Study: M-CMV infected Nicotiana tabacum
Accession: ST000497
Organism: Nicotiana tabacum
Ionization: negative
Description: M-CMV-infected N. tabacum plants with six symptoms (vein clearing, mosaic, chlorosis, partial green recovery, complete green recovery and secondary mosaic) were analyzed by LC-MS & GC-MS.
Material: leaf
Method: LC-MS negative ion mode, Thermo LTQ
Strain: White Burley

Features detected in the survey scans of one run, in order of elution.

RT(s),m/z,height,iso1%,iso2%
130,465.4,6.6e2,-,-
130,458.2,5.9e2,-,-
130,372.3,5.9e2,-,-
130,472.2,5.5e2,-,-
130,873.7,5.1e2,-,-
130,442.2,5.0e2,-,-
131,438.2,2.6e3,-,-
131,454.2,1.5e3,-,-
131,670.2,9.6e2,-,-
131,264.2,8.5e2,-,-
131,646.4,8.4e2,-,-
131,361.2,6.8e2,-,-
131,309.2,6.0e2,-,-
131,894.5,5.7e2,-,-
131,306.1,5.1e2,-,-
131,412.1,3.6e3,26,-
131,411.3,1.6e3,-,-
131,434.3,1.4e3,41,-
131,451.2,1.3e3,-,-
131,643.5,1.3e3,-,-
131,324.1,1.1e3,-,-
131,396.3,1.0e3,-,-
131,291.2,8.9e2,-,-
131,387.3,7.6e2,-,-
131,278.3,7.0e2,-,-
131,340.2,6.8e2,-,-
132,386.3,1.5e3,-,-
132,290.1,8.4e2,-,-
132,220.2,8.2e2,-,-
132,429.2,7.2e2,-,-
132,450.3,6.6e2,-,-
132,245.1,2.8e3,-,-
133,311.2,1.2e3,-,-
133,423.2,1.1e3,43,-
134,160.1,7.4e2,-,-
135,365.2,1.2e3,31,-
135,445.2,5.0e2,-,-
135,389.2,1.4e3,-,-
135,268.1,7.8e2,-,-
136,307.2,2.5e3,-,-
